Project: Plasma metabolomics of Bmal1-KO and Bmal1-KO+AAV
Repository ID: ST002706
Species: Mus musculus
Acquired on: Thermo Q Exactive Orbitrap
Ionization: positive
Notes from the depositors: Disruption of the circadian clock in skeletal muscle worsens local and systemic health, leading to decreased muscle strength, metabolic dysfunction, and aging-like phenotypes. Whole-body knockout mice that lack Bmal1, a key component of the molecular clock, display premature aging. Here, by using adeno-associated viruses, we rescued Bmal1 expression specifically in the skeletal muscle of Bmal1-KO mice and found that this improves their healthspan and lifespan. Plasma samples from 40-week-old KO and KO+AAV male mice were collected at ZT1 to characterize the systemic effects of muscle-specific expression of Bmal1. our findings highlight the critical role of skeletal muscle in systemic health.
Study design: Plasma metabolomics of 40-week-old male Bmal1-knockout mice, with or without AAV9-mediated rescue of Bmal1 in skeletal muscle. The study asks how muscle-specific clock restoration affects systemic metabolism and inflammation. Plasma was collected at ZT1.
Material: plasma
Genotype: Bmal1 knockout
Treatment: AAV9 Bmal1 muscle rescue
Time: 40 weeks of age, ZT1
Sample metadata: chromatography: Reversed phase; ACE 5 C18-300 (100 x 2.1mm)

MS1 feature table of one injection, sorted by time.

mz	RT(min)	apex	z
194.117	7.83	1.1e5	-
171.993	7.83	5.3e5	-
245.050	7.83	2.0e5	-
89.038	7.83	1.3e5	-
110.009	7.83	1.2e5	-
81.521	7.84	3.5e5	-
195.993	7.84	1.1e5	-
102.013	7.84	1.1e5	-
158.060	7.84	1.1e5	-
179.070	7.84	1.4e5	-
145.035	7.84	2.2e5	-
143.039	7.85	4.9e5	-
199.987	7.85	4.1e5	-
120.044	7.85	3.7e5	-
138.055	7.85	2.2e5	-
215.125	7.85	1.5e5	-
123.040	7.85	1.4e5	-
154.990	7.85	1.1e5	-
189.148	7.86	1.8e5	-
239.065	7.86	1.4e5	-
358.206	7.86	1.1e5	-
152.070	7.86	2.3e5	1
83.038	7.86	1.1e5	-
156.042	7.87	5.8e5	1
98.512	7.88	6.6e5	-
288.107	7.88	1.4e5	-
264.141	7.89	3.5e5	1
261.122	7.90	2.4e5	1
185.128	7.91	1.6e5	1
388.253	7.91	4.1e5	1
176.972	7.91	1.7e5	-
122.547	7.92	5.3e5	-
125.023	7.94	6.5e5	1
171.028	7.94	1.2e5	-
153.018	7.95	4.0e5	1
148.977	7.95	2.8e5	-
88.024	7.95	2.8e5	-
185.164	7.97	2.0e5	1
263.138	7.98	1.4e5	-
122.547	7.99	2.2e5	-
287.160	7.99	1.6e5	2
254.102	7.99	1.5e5	-
130.159	8.01	8.2e5	1
228.062	8.02	5.0e5	1
146.060	8.02	4.2e5	1
244.036	8.02	1.3e5	-
208.060	8.03	4.4e5	1
122.547	8.04	1.2e5	-
253.081	8.04	2.8e5	1
189.148	8.06	1.9e5	-
360.068	8.06	5.0e5	1
143.070	8.06	3.2e5	1
432.279	8.06	2.6e5	1
125.060	8.07	2.6e5	1
757.398	8.07	1.7e5	1
390.193	8.07	1.2e5	2
197.128	8.08	3.3e5	-
229.100	8.08	2.0e5	1
241.118	8.08	1.5e5	1
116.071	8.08	1.4e5	-
185.128	8.08	1.7e5	1
168.562	8.09	1.6e5	-
180.070	8.09	2.1e5	2
127.112	8.10	4.1e5	1
197.100	8.10	1.6e5	-
209.128	8.10	1.1e5	-
407.191	8.10	4.2e5	1
325.084	8.10	2.2e5	1
211.130	8.11	1.4e5	1
261.086	8.11	1.3e5	-
180.101	8.12	1.1e5	-
208.060	8.12	5.6e5	1
122.547	8.13	2.2e5	-
162.055	8.15	5.4e5	1
196.039	8.15	2.6e5	1
224.029	8.15	1.8e5	-
173.023	8.15	1.3e5	-
118.065	8.15	4.5e5	1
225.109	8.15	2.1e5	-
192.105	8.15	1.8e5	-
77.039	8.15	1.7e5	-
142.547	8.15	1.4e5	-
159.541	8.15	1.3e5	-
175.079	8.15	1.1e5	-
155.012	8.16	1.4e5	-
226.143	8.16	3.2e5	1
150.536	8.16	1.7e5	-
263.102	8.17	3.2e5	-
227.127	8.17	1.4e5	1
239.138	8.18	1.2e5	-
476.306	8.19	1.7e5	1
377.144	8.20	5.2e5	1
224.040	8.20	3.4e5	1
134.027	8.20	3.0e5	-
265.154	8.20	2.7e5	1
172.096	8.20	4.3e5	1
242.011	8.21	1.1e5	1
156.042	8.22	6.5e5	-
132.102	8.22	1.9e5	-
166.086	8.22	1.7e5	-
275.105	8.24	2.3e5	1
255.097	8.25	3.6e5	1
332.073	8.25	1.4e5	1
149.023	8.26	5.0e5	1
128.107	8.27	4.5e5	1
156.102	8.27	1.4e5	-
245.095	8.27	1.2e5	-
196.094	8.27	1.1e5	-
174.112	8.27	5.3e5	1
318.190	8.27	2.2e5	1
245.185	8.27	2.1e5	-
263.138	8.27	1.9e5	1
304.132	8.28	1.2e5	-
133.052	8.29	9.3e5	-
226.143	8.29	7.2e5	1
334.016	8.29	2.1e5	1
292.989	8.29	1.7e5	-
274.003	8.29	1.1e5	-
247.086	8.29	3.9e5	1
261.086	8.29	3.5e5	1
257.980	8.29	3.1e5	1
264.105	8.29	2.3e5	-
249.102	8.29	1.9e5	1
311.000	8.29	1.5e5	1
232.977	8.29	1.1e5	-
188.070	8.30	2.3e5	1
150.055	8.30	1.2e5	-
190.083	8.30	1.1e5	-
362.083	8.30	9.0e5	1
146.093	8.30	4.4e5	1
164.070	8.30	3.5e5	1
171.138	8.30	3.3e5	1
385.159	8.30	1.6e5	-
210.041	8.30	1.4e5	2
144.080	8.31	9.0e5	1
122.547	8.31	2.4e5	-
520.332	8.31	1.2e5	1
306.136	8.32	1.7e5	1
226.089	8.34	1.5e5	1
318.167	8.36	2.9e5	3
244.027	8.36	3.4e5	1
319.138	8.36	1.3e5	1
225.109	8.37	7.3e5	1
203.127	8.37	5.9e5	1
185.117	8.37	5.8e5	1
149.096	8.37	3.3e5	1
121.101	8.37	2.0e5	1
276.126	8.37	1.5e5	-
107.086	8.37	1.3e5	-
168.065	8.38	2.3e5	1
216.122	8.38	1.7e5	1
246.169	8.38	3.8e5	1
180.065	8.39	7.9e5	1
211.144	8.39	3.5e5	1
213.148	8.39	1.4e5	1
192.065	8.40	4.1e5	1
169.086	8.40	2.0e5	1
279.133	8.41	3.0e5	1
122.547	8.43	1.8e5	-
234.131	8.43	2.3e5	1
156.042	8.44	5.3e5	-
213.112	8.44	1.2e5	1
170.117	8.45	1.7e5	1
180.101	8.45	1.1e5	-
132.102	8.46	8.6e5	1
156.102	8.46	6.8e5	1
196.094	8.46	3.8e5	1
86.097	8.46	2.4e5	1
354.193	8.48	2.2e5	3
202.144	8.48	1.3e5	-
88.076	8.48	3.8e5	-
230.024	8.48	3.2e5	1
208.042	8.48	2.9e5	1
157.544	8.49	1.7e5	2
137.031	8.49	1.3e5	-
216.063	8.49	7.9e5	1
76.040	8.49	3.9e5	-
91.054	8.49	3.9e5	1
146.036	8.49	2.5e5	-
176.070	8.49	2.0e5	-
239.138	8.49	1.8e5	1
373.148	8.49	1.2e5	1
334.139	8.50	7.4e5	1
206.084	8.51	5.7e5	1
122.027	8.51	1.2e5	-
109.065	8.51	1.4e5	-
184.096	8.52	2.8e5	1
186.112	8.54	7.5e5	1
236.055	8.54	2.5e5	1
192.065	8.55	1.9e5	1
497.133	8.55	7.6e5	1
519.112	8.55	1.1e5	1
204.123	8.56	2.9e5	1
226.143	8.56	2.1e5	1
419.727	8.56	1.5e5	2
158.117	8.56	1.1e5	-
192.101	8.56	1.2e5	1
137.132	8.57	8.5e5	1
81.070	8.57	1.8e5	-
127.112	8.58	7.4e5	1
155.070	8.58	1.3e5	-
374.893	8.59	2.0e5	3
137.060	8.59	1.8e5	1
173.080	8.59	1.1e5	-
213.112	8.59	2.1e5	1
127.075	8.59	1.9e5	-
153.091	8.60	2.1e5	1
258.169	8.60	2.1e5	1
235.093	8.60	1.7e5	1
211.144	8.61	6.5e5	1
174.112	8.61	4.0e5	1
122.547	8.61	2.8e5	-
206.084	8.62	2.1e5	1
230.138	8.62	1.0e5	-
194.116	8.63	1.0e5	-
251.185	8.64	1.1e5	1
204.123	8.64	4.8e5	1
273.167	8.64	1.1e5	-
271.115	8.65	1.3e5	1
209.128	8.66	1.4e5	1
146.060	8.66	3.5e5	1
174.055	8.66	3.1e5	1
145.122	8.66	1.8e5	1
214.047	8.66	1.7e5	1
431.096	8.69	2.1e5	1
270.169	8.70	2.0e5	1
81.521	8.71	2.3e5	-
171.065	8.71	1.9e5	1
153.054	8.71	2.7e5	1
149.059	8.72	1.2e5	-
149.521	8.72	2.0e5	-
74.024	8.73	1.7e5	-
76.040	8.73	1.5e5	-
196.094	8.73	1.1e5	-
178.034	8.73	1.0e6	1
88.040	8.73	7.4e5	1
132.029	8.73	6.2e5	1
160.024	8.73	4.8e5	1
200.016	8.73	3.0e5	-
138.013	8.73	2.2e5	-
232.985	8.74	2.1e5	-
148.039	8.74	1.7e5	-
307.078	8.74	6.4e5	1
203.052	8.74	2.4e5	2
95.086	8.74	1.1e5	-
249.075	8.75	3.0e5	1
194.066	8.75	2.2e5	-
191.544	8.75	1.9e5	2
181.083	8.75	1.5e5	-
280.153	8.76	1.4e5	1
157.086	8.78	4.3e5	1
175.096	8.78	2.1e5	1
129.091	8.78	1.9e5	-
162.055	8.79	6.5e5	1
251.102	8.81	9.6e5	1
156.042	8.84	5.3e5	1
149.023	8.85	4.7e5	1
211.060	8.85	1.9e5	1
155.106	8.87	7.8e5	1
109.101	8.87	3.1e5	1
195.099	8.87	1.3e5	-
138.055	8.88	4.7e5	1
120.044	8.88	1.0e6	1
167.055	8.89	1.4e5	-
149.045	8.89	1.4e5	-
122.547	8.90	4.4e5	-
250.146	8.90	1.1e5	1
164.037	8.90	1.5e5	-
311.069	8.90	1.2e5	1
137.132	8.92	1.6e5	1
290.141	8.95	1.1e5	1
230.078	8.99	1.1e5	1
166.086	8.99	4.4e5	1
120.081	8.99	3.3e5	1
162.091	8.99	3.2e5	1
190.086	8.99	1.4e5	1
107.070	9.00	4.8e5	1
208.190	9.00	3.9e5	1
180.159	9.00	2.5e5	1
89.060	9.00	1.7e5	-
146.060	9.01	8.3e5	1
245.128	9.01	1.8e5	1
279.076	9.03	1.6e5	1
197.117	9.05	1.7e5	1
122.547	9.06	5.0e5	-
81.521	9.06	2.7e5	-
130.065	9.08	2.4e5	-
461.932	9.09	1.9e5	3
218.138	9.09	1.5e5	-
224.037	9.10	6.8e5	1
246.019	9.10	3.9e5	1
238.107	9.10	4.5e5	1
162.055	9.10	4.5e5	1
179.063	9.10	1.1e5	1
233.128	9.12	1.1e5	-
262.164	9.14	2.1e5	1
234.133	9.14	1.7e5	1
217.106	9.15	8.6e5	1
239.088	9.15	5.6e5	1
165.054	9.16	2.0e5	1
129.127	9.20	1.2e5	-
252.159	9.20	1.1e5	1
153.054	9.20	1.8e5	1
423.210	9.21	4.4e5	2
199.096	9.21	1.3e5	-
181.085	9.21	2.5e5	1
239.138	9.23	2.6e5	1
201.184	9.24	1.2e5	1
240.068	9.25	1.5e5	1
105.070	9.26	1.4e5	1
230.078	9.26	1.9e5	1
122.547	9.27	8.7e5	-
202.122	9.27	1.9e5	-
178.086	9.31	1.9e5	1
106.065	9.31	1.6e5	-
201.112	9.34	1.9e5	-
197.117	9.35	2.2e5	1
447.091	9.35	1.6e5	1
253.144	9.39	3.1e5	1
148.039	9.39	1.5e5	1
252.159	9.40	3.5e5	1
195.065	9.40	1.7e5	1
269.089	9.40	1.6e5	1
177.054	9.40	1.3e5	1
210.059	9.40	3.2e5	2
321.094	9.40	2.6e5	1
263.091	9.40	2.5e5	1
198.552	9.40	1.6e5	2
194.066	9.40	1.3e5	-
265.081	9.41	1.5e5	1
171.101	9.43	7.8e5	1
189.112	9.43	5.9e5	1
125.096	9.43	4.9e5	1
155.059	9.44	1.3e5	2
163.544	9.44	1.2e5	2
130.065	9.44	2.7e5	-
188.070	9.44	1.8e5	1
160.075	9.44	1.7e5	1
152.036	9.44	1.5e5	2
293.076	9.44	1.1e5	1
146.060	9.45	1.5e5	-
277.118	9.45	1.3e5	1
516.298	9.48	1.3e5	1
480.277	9.48	1.1e5	1
188.128	9.49	1.6e5	-
148.075	9.50	7.2e5	1
109.101	9.50	3.5e5	1
173.117	9.50	2.2e5	1
195.099	9.50	1.1e5	1
122.547	9.52	4.1e5	-
220.136	9.52	4.1e5	1
203.110	9.52	1.4e5	-
239.162	9.53	1.9e5	1
660.021	9.53	2.4e5	3
247.000	9.54	1.8e5	1
323.036	9.55	1.2e5	1
436.159	9.55	9.7e5	1
243.101	9.55	6.1e5	1
383.111	9.55	2.2e5	1
419.133	9.55	1.6e5	1
578.320	9.55	1.4e5	3
183.078	9.55	1.3e5	-
157.122	9.56	3.0e5	-
441.114	9.56	2.3e5	1
81.521	9.56	2.9e5	-
479.752	9.57	8.6e5	2
228.062	9.58	2.5e5	1
958.498	9.58	1.6e5	1
544.638	9.58	1.4e5	3
188.128	9.59	2.5e5	1
251.162	9.61	1.1e5	-
625.335	9.61	1.9e5	2
317.162	9.61	1.3e5	2
422.547	9.61	1.2e5	3
239.138	9.63	1.9e5	1
81.521	9.69	2.6e5	-
218.211	9.71	5.1e5	1
315.231	9.71	1.4e5	1
141.091	9.73	6.1e5	-
81.521	9.73	2.8e5	-
165.091	9.74	1.3e5	-
122.547	9.76	3.7e5	-
201.112	9.77	1.3e5	1
81.521	9.81	2.7e5	-
286.200	9.82	1.3e5	1
81.521	9.88	3.2e5	-
161.096	9.88	1.3e5	1
292.201	9.89	2.0e5	1
178.035	9.89	1.4e5	-
243.101	9.89	1.1e5	1
345.039	9.89	1.1e5	1
367.021	9.90	1.2e5	1
125.096	9.91	4.9e5	1
143.106	9.91	4.4e5	1
81.521	9.93	2.8e5	-
118.065	9.94	1.7e5	-
156.042	9.95	4.4e5	1
185.117	9.95	4.0e5	1
111.081	9.95	3.2e5	1
167.106	9.95	2.6e5	1
